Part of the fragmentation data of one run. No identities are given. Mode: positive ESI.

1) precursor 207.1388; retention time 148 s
118.857 [78] / 125.061 [88] / 139.031 [88] / 146.045 [94] / 148.113 [69] / 151.073 [90] / 163.014 [94] / 164.116 [78] / 164.995 [78] / 186.973 [63] / 189.003 [100] / 205.083 [65]

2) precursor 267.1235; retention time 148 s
75.930 [51] / 110.973 [32] / 128.063 [39] / 163.144 [24] / 165.133 [48] / 174.134 [35] / 177.011 [41] / 181.083 [30] / 198.838 [27] / 205.029 [43] / 205.128 [50] / 207.071 [40] / 209.075 [34] / 210.095 [40] / 215.127 [14] / 223.059 [35] / 240.018 [40] / 241.123 [41] / 249.104 [38] / 252.092 [34] / 256.178 [36] / 265.103 [33] / 265.138 [37] / 265.175 [35] / 267.121 [100]

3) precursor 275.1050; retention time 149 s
99.041 [34] / 112.991 [34] / 115.054 [27] / 117.050 [34] / 119.914 [36] / 125.039 [47] / 129.067 [39] / 130.058 [34] / 130.996 [30] / 139.052 [39] / 142.013 [16] / 145.012 [27] / 151.117 [23] / 156.079 [37] / 159.089 [32] / 169.890 [28] / 185.009 [30] / 185.082 [31] / 193.094 [32] / 194.965 [23] / 195.110 [31] / 199.128 [29] / 201.048 [44] / 202.085 [100] / 203.102 [28] / 206.019 [42] / 214.080 [34] / 223.131 [24] / 225.151 [33] / 229.101 [36] / 241.068 [32] / 241.145 [23] / 243.111 [30] / 258.077 [25] / 259.075 [25] / 260.150 [30]

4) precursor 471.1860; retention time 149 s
83.027 [15] / 110.071 [20] / 144.077 [15] / 180.997 [18] / 184.854 [18] / 208.069 [21] / 217.113 [19] / 241.061 [12] / 244.089 [15] / 271.073 [23] / 279.124 [15] / 283.111 [16] / 284.123 [15] / 284.150 [20] / 296.685 [14] / 320.071 [18] / 338.659 [17] / 339.055 [15] / 342.951 [15] / 343.190 [18] / 348.947 [12] / 349.185 [14] / 354.752 [22] / 378.144 [14] / 383.110 [12] / 389.144 [15] / 400.322 [18] / 406.165 [16] / 412.268 [14] / 427.984 [18] / 455.240 [29] / 462.090 [14] / 468.236 [17] / 469.165 [25] / 469.335 [17] / 471.180 [100]

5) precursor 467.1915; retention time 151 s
123.039 [8] / 140.042 [9] / 176.012 [10] / 179.067 [7] / 181.059 [9] / 183.065 [8] / 183.111 [6] / 201.231 [7] / 205.112 [7] / 209.047 [7] / 225.073 [9] / 234.089 [6] / 238.120 [10] / 243.090 [5] / 249.046 [7] / 265.143 [6] / 270.095 [6] / 283.147 [11] / 283.166 [9] / 288.150 [6] / 289.117 [7] / 295.110 [9] / 310.366 [5] / 310.920 [7] / 321.126 [5] / 321.173 [8] / 328.930 [7] / 336.170 [8] / 345.177 [13] / 373.788 [8] / 383.192 [6] / 400.091 [10] / 407.140 [8] / 413.182 [8] / 430.884 [6] / 467.187 [100]

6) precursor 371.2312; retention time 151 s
98.062 [40] / 108.020 [32] / 119.048 [13] / 126.051 [31] / 133.084 [72] / 146.062 [45] / 159.072 [57] / 177.096 [29] / 195.143 [41] / 221.132 [39] / 229.158 [38] / 241.027 [24] / 249.115 [47] / 249.143 [37] / 265.055 [38] / 265.172 [37] / 266.083 [24] / 284.036 [40] / 292.099 [40] / 302.146 [31] / 311.260 [32] / 311.973 [28] / 323.019 [31] / 327.153 [34] / 330.042 [33] / 335.185 [38] / 336.243 [31] / 337.255 [36] / 344.046 [46] / 369.153 [32] / 369.192 [48] / 369.231 [36] / 369.303 [31] / 369.713 [61] / 371.226 [100]

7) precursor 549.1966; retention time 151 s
95.900 [35] / 129.074 [36] / 133.054 [45] / 149.093 [27] / 189.091 [37] / 190.083 [22] / 194.066 [32] / 216.065 [23] / 243.180 [23] / 250.083 [31] / 263.050 [30] / 265.136 [30] / 271.060 [27] / 293.127 [29] / 307.113 [32] / 307.152 [44] / 308.884 [30] / 309.129 [35] / 323.109 [33] / 339.180 [27] / 360.117 [24] / 395.095 [24] / 400.079 [28] / 456.163 [34] / 459.275 [42] / 462.052 [24] / 467.195 [37] / 492.981 [24] / 502.121 [23] / 502.175 [27] / 511.233 [24] / 512.106 [22] / 526.532 [36] / 530.160 [29] / 544.939 [25] / 549.194 [100]

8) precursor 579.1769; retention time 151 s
133.146 [22] / 156.077 [20] / 181.043 [25] / 189.086 [21] / 210.104 [20] / 212.131 [22] / 247.059 [22] / 283.127 [31] / 283.141 [22] / 283.149 [27] / 287.046 [23] / 291.086 [27] / 325.101 [33] / 328.064 [22] / 352.111 [20] / 370.057 [23] / 394.154 [25] / 454.120 [25] / 454.197 [24] / 466.799 [25] / 484.323 [29] / 485.143 [31] / 488.110 [20] / 489.162 [35] / 505.096 [27] / 522.162 [33] / 546.040 [24] / 551.144 [32] / 572.213 [27] / 575.793 [23] / 576.223 [28] / 576.629 [27] / 576.973 [22] / 577.327 [31] / 577.466 [31] / 579.169 [100]

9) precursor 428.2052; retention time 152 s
123.059 [42] / 125.003 [56] / 144.833 [35] / 165.071 [28] / 166.997 [15] / 184.067 [50] / 184.074 [31] / 187.120 [42] / 215.074 [49] / 219.000 [37] / 242.150 [47] / 244.805 [38] / 247.130 [33] / 247.788 [16] / 265.104 [30] / 265.138 [88] / 266.145 [38] / 277.013 [37] / 295.195 [32] / 316.223 [36] / 326.688 [50] / 339.187 [31] / 341.960 [12] / 344.193 [22] / 345.010 [33] / 345.672 [15] / 365.652 [16] / 382.199 [39] / 385.189 [25] / 409.146 [39] / 415.256 [29] / 415.287 [31] / 418.848 [27] / 426.182 [27] / 426.256 [32] / 428.199 [100]

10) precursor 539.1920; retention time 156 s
130.110 [15] / 167.064 [27] / 177.083 [19] / 179.072 [20] / 181.052 [41] / 198.121 [20] / 234.924 [17] / 242.113 [18] / 243.189 [17] / 247.121 [14] / 267.159 [15] / 283.141 [26] / 293.136 [15] / 295.100 [16] / 297.134 [16] / 308.112 [22] / 309.126 [17] / 321.126 [20] / 324.175 [17] / 351.142 [15] / 359.147 [14] / 367.249 [15] / 396.667 [19] / 411.081 [21] / 415.251 [18] / 419.769 [19] / 448.029 [19] / 457.072 [17] / 483.202 [16] / 494.670 [26] / 507.267 [15] / 519.210 [19] / 531.187 [17] / 536.345 [19] / 537.563 [19] / 539.189 [100]

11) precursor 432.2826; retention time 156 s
99.911 [7] / 161.066 [6] / 177.116 [12] / 179.218 [5] / 185.116 [5] / 188.085 [6] / 195.101 [5] / 222.136 [6] / 235.126 [5] / 243.238 [8] / 253.088 [7] / 262.188 [5] / 265.158 [6] / 278.167 [6] / 279.326 [6] / 283.167 [5] / 287.302 [9] / 304.048 [9] / 309.181 [5] / 314.022 [6] / 353.209 [5] / 354.137 [5] / 355.805 [5] / 363.725 [5] / 365.123 [6] / 371.231 [5] / 390.130 [5] / 415.206 [7] / 415.251 [100] / 416.258 [14] / 417.255 [8] / 429.203 [6] / 429.739 [9] / 430.199 [6] / 430.404 [7] / 432.282 [33]

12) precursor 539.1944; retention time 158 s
135.038 [17] / 140.044 [31] / 143.118 [19] / 147.039 [25] / 157.145 [16] / 176.077 [21] / 196.050 [15] / 197.082 [14] / 205.091 [15] / 215.068 [17] / 238.058 [15] / 241.126 [14] / 251.053 [13] / 267.126 [17] / 267.155 [19] / 283.147 [41] / 301.883 [15] / 313.165 [22] / 328.154 [28] / 343.024 [19] / 350.204 [20] / 361.114 [21] / 377.178 [20] / 378.159 [15] / 388.182 [19] / 426.190 [15] / 431.817 [20] / 473.080 [18] / 475.923 [32] / 479.224 [19] / 498.488 [22] / 502.321 [28] / 520.239 [17] / 533.463 [29] / 536.681 [26] / 539.189 [100]

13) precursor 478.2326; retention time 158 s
75.074 [16] / 89.968 [19] / 101.986 [17] / 107.048 [22] / 124.041 [16] / 127.007 [27] / 135.001 [21] / 137.059 [100] / 137.078 [20] / 149.058 [22] / 167.069 [18] / 175.041 [18] / 195.104 [18] / 211.077 [22] / 212.833 [16] / 222.056 [17] / 230.081 [17] / 240.141 [20] / 250.061 [19] / 253.085 [21] / 254.086 [23] / 259.088 [61] / 271.089 [18] / 285.115 [18] / 290.075 [24] / 295.103 [22] / 297.113 [35] / 302.115 [17] / 315.123 [32] / 329.167 [20] / 356.902 [23] / 376.169 [19] / 407.147 [19] / 421.168 [17] / 456.298 [19] / 463.174 [17]

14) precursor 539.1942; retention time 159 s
91.025 [22] / 157.872 [21] / 160.128 [15] / 167.064 [20] / 181.047 [17] / 181.855 [21] / 204.069 [26] / 228.132 [15] / 238.067 [15] / 243.043 [20] / 272.099 [15] / 283.164 [17] / 298.157 [20] / 305.027 [15] / 312.092 [18] / 316.145 [16] / 335.094 [16] / 343.156 [16] / 347.145 [20] / 375.127 [22] / 393.150 [15] / 402.095 [17] / 405.803 [16] / 406.120 [22] / 426.030 [15] / 431.036 [16] / 445.186 [21] / 449.201 [18] / 465.247 [20] / 471.942 [15] / 505.990 [18] / 527.925 [22] / 529.014 [19] / 535.023 [23] / 537.161 [19] / 539.188 [100]

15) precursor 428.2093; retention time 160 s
112.085 [42] / 125.096 [38] / 129.106 [61] / 145.055 [100] / 179.029 [33] / 196.181 [50] / 208.075 [33] / 210.121 [42] / 213.074 [45] / 219.141 [39] / 222.127 [41] / 232.059 [41] / 233.125 [45] / 239.121 [35] / 245.107 [42] / 245.185 [46] / 247.096 [35] / 260.076 [38] / 278.177 [45] / 281.102 [59] / 282.064 [70] / 297.202 [46] / 307.085 [45] / 313.053 [40] / 323.222 [40] / 330.027 [46] / 334.118 [54] / 334.205 [39] / 339.084 [45] / 375.224 [45] / 376.091 [33] / 384.209 [36] / 394.138 [68] / 411.245 [43] / 425.205 [42] / 425.755 [50]

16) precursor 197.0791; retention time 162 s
86.000 [4] / 115.052 [31] / 133.086 [12] / 135.066 [8] / 151.967 [23] / 156.886 [6] / 158.005 [27] / 178.069 [31] / 179.101 [26] / 195.093 [27] / 195.112 [20] / 197.077 [100]

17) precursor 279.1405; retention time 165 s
75.088 [36] / 111.977 [45] / 119.905 [33] / 123.044 [41] / 128.068 [62] / 131.046 [51] / 136.899 [44] / 141.087 [36] / 145.103 [44] / 150.135 [38] / 192.036 [52] / 195.847 [33] / 197.024 [43] / 200.070 [52] / 205.055 [33] / 207.020 [52] / 207.057 [53] / 211.068 [39] / 211.092 [89] / 212.067 [56] / 213.091 [42] / 217.081 [48] / 219.103 [48] / 221.102 [48] / 225.089 [100] / 232.063 [49] / 237.024 [40] / 237.093 [43] / 241.083 [41] / 245.132 [40] / 245.229 [56] / 251.145 [34] / 255.055 [39] / 261.069 [34] / 261.120 [52] / 269.085 [57]

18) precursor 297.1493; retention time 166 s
100.926 [50] / 107.046 [32] / 140.066 [36] / 151.029 [43] / 154.070 [32] / 156.921 [38] / 160.991 [40] / 174.973 [37] / 187.115 [39] / 189.072 [42] / 193.133 [43] / 195.118 [34] / 206.133 [39] / 209.078 [39] / 211.086 [60] / 212.070 [39] / 213.091 [38] / 225.091 [38] / 231.076 [34] / 233.082 [39] / 235.080 [39] / 239.091 [73] / 241.083 [31] / 249.071 [39] / 257.247 [37] / 258.080 [35] / 261.162 [34] / 267.081 [43] / 267.116 [32] / 269.062 [43] / 270.239 [32] / 277.060 [38] / 277.131 [42] / 279.135 [100] / 295.151 [39] / 297.147 [57]

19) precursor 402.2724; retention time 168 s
98.067 [20] / 105.013 [21] / 112.083 [17] / 113.066 [24] / 120.084 [31] / 129.065 [23] / 147.093 [20] / 151.078 [22] / 171.140 [27] / 205.074 [18] / 210.967 [23] / 219.100 [21] / 221.129 [27] / 222.142 [27] / 231.093 [15] / 253.152 [31] / 267.077 [15] / 283.175 [16] / 297.124 [15] / 297.189 [19] / 301.106 [20] / 309.013 [29] / 309.206 [19] / 320.096 [32] / 338.121 [18] / 341.982 [15] / 357.117 [19] / 371.107 [15] / 385.088 [20] / 385.244 [100] / 385.310 [19] / 385.873 [18] / 386.251 [16] / 387.257 [22] / 399.928 [18] / 400.202 [22]

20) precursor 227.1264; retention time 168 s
107.089 [66] / 113.959 [53] / 133.080 [81] / 149.057 [73] / 151.110 [60] / 154.987 [100] / 163.109 [64] / 165.087 [84] / 175.105 [74] / 176.078 [94] / 184.043 [82] / 185.971 [24] / 186.954 [56] / 187.028 [82] / 187.194 [55] / 191.140 [58] / 196.156 [63] / 209.061 [58] / 210.161 [55] / 213.074 [45] / 225.109 [84] / 227.130 [69]

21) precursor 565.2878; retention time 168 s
107.044 [50] / 127.034 [48] / 177.112 [48] / 181.048 [100] / 196.226 [48] / 197.860 [62] / 207.000 [53] / 218.068 [63] / 219.068 [55] / 219.106 [64] / 272.014 [56] / 277.799 [63] / 305.024 [62] / 323.149 [49] / 365.085 [52] / 367.199 [55] / 387.246 [50] / 396.080 [49] / 400.170 [62] / 403.170 [55] / 419.121 [52] / 420.911 [52] / 423.152 [55] / 426.195 [49] / 440.120 [60] / 493.936 [60] / 502.255 [71] / 503.303 [88] / 526.518 [62] / 532.733 [58] / 551.303 [57] / 557.305 [51] / 558.579 [49] / 562.693 [78] / 563.125 [78] / 563.204 [63]

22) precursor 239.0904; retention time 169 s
79.927 [16] / 95.048 [27] / 111.044 [27] / 121.045 [21] / 121.096 [24] / 125.092 [26] / 127.009 [18] / 141.095 [32] / 144.048 [23] / 169.069 [18] / 171.060 [8] / 174.997 [20] / 175.144 [21] / 181.081 [39] / 189.091 [26] / 191.111 [23] / 191.149 [18] / 191.802 [25] / 192.100 [12] / 195.138 [10] / 196.103 [21] / 208.072 [22] / 209.095 [32] / 210.107 [26] / 214.824 [14] / 219.104 [24] / 220.098 [24] / 220.215 [19] / 222.053 [23] / 226.072 [15] / 235.049 [15] / 236.088 [16] / 239.088 [100]

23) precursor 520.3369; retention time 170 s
108.128 [18] / 133.093 [18] / 147.941 [22] / 158.072 [27] / 177.115 [22] / 194.063 [18] / 197.021 [18] / 200.013 [22] / 219.098 [45] / 219.127 [20] / 229.098 [19] / 237.111 [29] / 238.965 [24] / 244.099 [22] / 265.154 [23] / 267.150 [26] / 271.108 [29] / 281.142 [21] / 282.134 [19] / 291.117 [22] / 309.073 [24] / 322.133 [20] / 341.986 [25] / 355.078 [19] / 357.177 [23] / 371.229 [22] / 385.154 [20] / 388.234 [20] / 435.074 [20] / 441.106 [25] / 459.292 [23] / 498.475 [26] / 503.305 [100] / 504.309 [61] / 505.310 [21] / 520.338 [49]

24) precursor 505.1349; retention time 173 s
111.046 [7] / 136.083 [9] / 173.130 [5] / 176.096 [6] / 177.112 [7] / 177.165 [6] / 181.048 [6] / 183.062 [6] / 197.122 [7] / 203.079 [10] / 213.189 [7] / 218.062 [6] / 233.090 [10] / 237.003 [7] / 258.071 [7] / 265.104 [6] / 279.124 [5] / 281.787 [6] / 295.110 [6] / 311.141 [5] / 335.036 [6] / 337.101 [6] / 341.191 [6] / 367.115 [5] / 368.283 [7] / 374.742 [5] / 394.138 [5] / 400.218 [6] / 411.109 [8] / 420.250 [6] / 423.094 [7] / 433.121 [5] / 464.081 [6] / 498.871 [9] / 502.107 [8] / 505.131 [100]

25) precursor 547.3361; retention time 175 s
133.087 [32] / 148.074 [43] / 172.988 [28] / 177.107 [36] / 197.035 [34] / 200.988 [29] / 205.046 [41] / 219.027 [32] / 229.116 [34] / 233.137 [34] / 234.080 [28] / 254.988 [34] / 257.135 [37] / 265.171 [39] / 283.135 [34] / 303.081 [29] / 309.174 [33] / 323.158 [31] / 344.089 [27] / 357.230 [36] / 364.187 [52] / 398.075 [35] / 401.218 [41] / 425.123 [39] / 457.374 [37] / 467.014 [31] / 481.655 [32] / 500.659 [32] / 510.185 [31] / 511.286 [27] / 529.202 [33] / 540.747 [35] / 544.246 [32] / 544.279 [44] / 545.197 [100] / 547.335 [76]

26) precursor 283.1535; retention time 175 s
96.863 [48] / 98.982 [25] / 121.067 [65] / 123.041 [100] / 124.046 [56] / 132.083 [46] / 135.112 [42] / 141.047 [39] / 146.934 [52] / 151.139 [46] / 152.950 [38] / 174.021 [21] / 182.048 [35] / 201.008 [48] / 201.189 [58] / 201.208 [24] / 208.095 [48] / 223.104 [49] / 224.116 [36] / 229.086 [31] / 238.980 [35] / 244.986 [31] / 246.134 [43] / 251.142 [32] / 253.196 [63] / 256.312 [61] / 261.004 [29] / 266.138 [44] / 266.181 [39] / 267.135 [50] / 267.170 [51] / 275.726 [51] / 277.116 [44] / 281.102 [43] / 281.169 [35]

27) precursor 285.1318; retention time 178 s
94.038 [20] / 109.096 [14] / 110.973 [10] / 111.093 [14] / 115.077 [21] / 123.039 [22] / 127.067 [16] / 130.075 [14] / 135.078 [22] / 138.038 [13] / 139.986 [17] / 147.052 [19] / 151.073 [5] / 153.019 [16] / 168.146 [19] / 170.134 [15] / 171.091 [19] / 173.164 [14] / 181.152 [14] / 191.135 [24] / 197.069 [16] / 201.872 [19] / 205.123 [10] / 211.097 [16] / 214.063 [26] / 224.134 [18] / 238.153 [10] / 243.226 [18] / 249.121 [17] / 251.129 [16] / 257.240 [19] / 258.250 [17] / 265.139 [19] / 283.146 [13] / 283.181 [21] / 285.130 [100]

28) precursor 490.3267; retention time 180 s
104.057 [29] / 124.046 [27] / 133.086 [28] / 136.039 [28] / 137.060 [27] / 147.101 [24] / 162.908 [35] / 178.114 [24] / 191.144 [28] / 192.091 [23] / 211.066 [26] / 216.068 [28] / 217.087 [23] / 219.100 [25] / 251.120 [37] / 259.072 [38] / 263.127 [25] / 272.149 [23] / 273.108 [25] / 279.104 [29] / 284.039 [25] / 297.137 [45] / 312.205 [24] / 335.090 [28] / 341.209 [29] / 353.171 [23] / 373.160 [31] / 395.166 [23] / 417.253 [24] / 440.128 [33] / 471.207 [24] / 473.292 [100] / 474.293 [40] / 487.209 [29] / 487.253 [24] / 490.321 [90]

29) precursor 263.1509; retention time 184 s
97.100 [22] / 106.927 [21] / 113.075 [14] / 124.854 [17] / 125.099 [51] / 135.075 [18] / 143.004 [22] / 143.848 [16] / 171.101 [54] / 172.103 [20] / 174.989 [20] / 180.970 [21] / 189.111 [21] / 195.107 [16] / 201.079 [16] / 205.083 [34] / 207.031 [19] / 209.158 [36] / 210.160 [18] / 217.090 [15] / 218.112 [16] / 218.159 [14] / 221.164 [24] / 223.063 [23] / 224.083 [19] / 227.129 [100] / 227.167 [21] / 228.078 [22] / 228.129 [21] / 233.058 [17] / 234.985 [15] / 245.141 [67] / 246.109 [18] / 246.150 [16] / 247.112 [20] / 247.143 [19]

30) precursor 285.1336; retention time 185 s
98.099 [32] / 99.041 [30] / 115.033 [32] / 121.102 [27] / 122.033 [33] / 131.001 [34] / 136.918 [13] / 140.153 [39] / 163.111 [36] / 168.097 [33] / 186.984 [26] / 189.088 [30] / 207.103 [34] / 209.084 [32] / 231.136 [38] / 237.132 [48] / 239.051 [7] / 243.235 [35] / 249.109 [33] / 251.132 [49] / 253.085 [39] / 265.140 [66] / 265.188 [39] / 267.169 [42] / 269.140 [21] / 283.111 [25] / 283.148 [47] / 285.130 [100]

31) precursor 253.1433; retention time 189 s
97.096 [4] / 123.119 [17] / 135.112 [12] / 139.005 [12] / 142.951 [19] / 146.057 [7] / 147.122 [14] / 152.114 [16] / 153.061 [12] / 167.036 [13] / 171.101 [18] / 172.100 [14] / 175.118 [19] / 183.116 [14] / 198.934 [2] / 199.071 [18] / 208.082 [19] / 209.052 [18] / 209.942 [10] / 210.092 [13] / 211.019 [12] / 211.101 [17] / 211.175 [13] / 212.850 [5] / 215.182 [9] / 217.087 [20] / 219.209 [7] / 227.050 [10] / 227.108 [14] / 249.926 [12] / 251.110 [12] / 251.130 [14] / 251.180 [16] / 253.144 [100]

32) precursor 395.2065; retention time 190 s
135.052 [4] / 141.906 [10] / 150.062 [6] / 153.053 [9] / 180.080 [6] / 193.058 [10] / 193.160 [8] / 205.100 [7] / 208.066 [9] / 211.091 [10] / 213.071 [7] / 213.106 [10] / 229.077 [11] / 235.085 [9] / 241.002 [8] / 257.096 [10] / 274.900 [8] / 281.192 [10] / 303.143 [9] / 307.689 [11] / 316.687 [11] / 319.195 [11] / 321.140 [12] / 331.185 [12] / 332.374 [11] / 340.136 [9] / 357.218 [7] / 360.120 [12] / 364.268 [5] / 365.332 [5] / 377.304 [8] / 378.302 [9] / 393.184 [16] / 393.226 [10] / 395.201 [100]

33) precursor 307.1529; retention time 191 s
90.875 [11] / 109.148 [1] / 111.130 [8] / 133.068 [9] / 148.064 [12] / 153.085 [6] / 161.132 [9] / 163.027 [12] / 183.099 [8] / 196.022 [9] / 211.091 [7] / 242.261 [5] / 247.127 [9] / 247.149 [5] / 249.045 [8] / 249.108 [8] / 259.085 [13] / 266.970 [13] / 268.099 [11] / 277.092 [5] / 289.144 [10] / 290.142 [8] / 291.164 [14] / 292.156 [8] / 294.833 [8] / 297.072 [7] / 302.011 [5] / 303.698 [6] / 304.878 [4] / 305.137 [20] / 307.151 [100]

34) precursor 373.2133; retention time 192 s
124.083 [40] / 133.089 [24] / 149.134 [29] / 151.046 [31] / 157.095 [25] / 177.114 [25] / 179.069 [35] / 181.045 [31] / 191.138 [28] / 195.062 [25] / 195.140 [28] / 201.008 [25] / 211.166 [100] / 212.169 [32] / 212.206 [25] / 221.133 [36] / 232.123 [24] / 239.140 [27] / 241.077 [31] / 263.072 [25] / 266.056 [26] / 285.120 [25] / 291.079 [30] / 297.168 [29] / 303.091 [28] / 313.169 [29] / 321.290 [37] / 339.187 [27] / 341.133 [28] / 350.100 [28] / 352.125 [25] / 354.167 [27] / 356.177 [25] / 359.203 [30] / 362.707 [38] / 373.212 [41]

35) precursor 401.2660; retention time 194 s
89.063 [16] / 101.058 [15] / 115.097 [19] / 123.050 [15] / 128.074 [16] / 133.086 [30] / 179.013 [16] / 210.109 [18] / 217.099 [15] / 221.126 [15] / 252.160 [14] / 254.141 [21] / 262.134 [14] / 263.140 [20] / 269.137 [16] / 276.163 [19] / 314.074 [17] / 320.103 [15] / 323.051 [15] / 337.353 [17] / 345.653 [18] / 347.180 [16] / 351.192 [16] / 359.683 [21] / 370.727 [16] / 373.210 [17] / 373.341 [18] / 375.143 [19] / 384.235 [58] / 385.240 [20] / 392.746 [46] / 393.242 [28] / 393.751 [19] / 395.224 [100] / 395.720 [40] / 396.236 [14]

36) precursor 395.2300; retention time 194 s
128.063 [82] / 133.083 [55] / 136.076 [79] / 137.123 [94] / 160.045 [68] / 163.075 [58] / 177.112 [86] / 185.027 [73] / 195.129 [68] / 198.146 [61] / 217.100 [76] / 221.149 [86] / 244.127 [72] / 249.105 [59] / 254.142 [66] / 262.153 [61] / 263.005 [63] / 273.112 [70] / 283.151 [68] / 287.059 [72] / 298.171 [63] / 303.105 [62] / 337.108 [63] / 337.203 [61] / 340.717 [100] / 342.195 [83] / 348.096 [68] / 351.211 [73] / 352.121 [73] / 367.118 [58] / 375.100 [62] / 384.217 [70] / 384.720 [72] / 393.182 [58] / 393.226 [58] / 393.253 [72]

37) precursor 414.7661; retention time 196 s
133.086 [65] / 136.992 [21] / 155.091 [23] / 161.074 [22] / 175.097 [25] / 199.119 [34] / 210.113 [34] / 221.152 [27] / 228.117 [20] / 232.121 [23] / 243.145 [22] / 254.141 [29] / 276.156 [22] / 292.126 [25] / 295.690 [23] / 322.061 [21] / 325.226 [24] / 338.150 [22] / 340.706 [24] / 342.217 [22] / 364.223 [25] / 367.115 [24] / 371.225 [21] / 373.126 [20] / 375.189 [21] / 377.239 [22] / 384.745 [20] / 395.217 [25] / 395.281 [28] / 406.245 [100] / 406.743 [63] / 407.754 [24] / 413.240 [22]

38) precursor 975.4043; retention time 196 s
76.941 [40] / 152.023 [40] / 161.064 [43] / 175.033 [57] / 181.045 [36] / 193.055 [45] / 247.059 [34] / 260.102 [40] / 283.088 [37] / 307.085 [40] / 314.096 [51] / 331.139 [55] / 379.046 [40] / 445.144 [51] / 448.834 [36] / 455.092 [35] / 490.183 [44] / 498.177 [37] / 499.200 [100] / 500.200 [35] / 550.187 [35] / 578.130 [46] / 590.034 [39] / 595.252 [35] / 597.191 [46] / 601.176 [36] / 642.248 [35] / 728.280 [47] / 728.398 [47] / 786.244 [52] / 825.220 [39] / 844.200 [45] / 896.376 [49] / 900.331 [38] / 941.187 [60] / 967.172 [49]

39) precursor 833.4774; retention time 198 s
126.051 [14] / 181.052 [20] / 185.076 [15] / 228.147 [16] / 242.014 [15] / 289.100 [15] / 297.048 [17] / 303.088 [15] / 305.143 [14] / 307.159 [14] / 309.171 [16] / 313.085 [19] / 367.172 [15] / 368.115 [15] / 385.104 [16] / 410.000 [16] / 410.165 [15] / 430.165 [15] / 471.139 [16] / 516.556 [20] / 521.267 [17] / 548.051 [18] / 549.160 [33] / 606.198 [15] / 650.892 [18] / 662.346 [20] / 692.160 [23] / 727.642 [22] / 730.210 [19] / 730.834 [16] / 731.868 [15] / 733.457 [19] / 829.483 [16] / 830.896 [22] / 831.424 [15] / 833.472 [100]

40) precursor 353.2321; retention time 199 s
135.006 [29] / 142.073 [24] / 155.067 [32] / 164.086 [23] / 170.067 [19] / 172.108 [32] / 179.064 [24] / 181.088 [26] / 217.079 [30] / 221.135 [17] / 223.042 [21] / 237.104 [34] / 237.825 [38] / 260.137 [11] / 263.221 [25] / 267.185 [24] / 293.025 [14] / 295.090 [26] / 297.175 [17] / 308.266 [26] / 309.101 [20] / 315.145 [11] / 330.097 [27] / 334.257 [22] / 335.142 [23] / 335.178 [33] / 346.824 [28] / 346.880 [21] / 351.141 [24] / 351.177 [72] / 351.215 [100] / 351.286 [43]

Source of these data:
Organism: Homo sapiens
Mass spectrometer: maXis
Sample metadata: clinical group: healthy; method: electrospray ionization (positive), C18 reverse phase, maXis Impact; material: skin swab; extract: ethanol-water (1:1)
Data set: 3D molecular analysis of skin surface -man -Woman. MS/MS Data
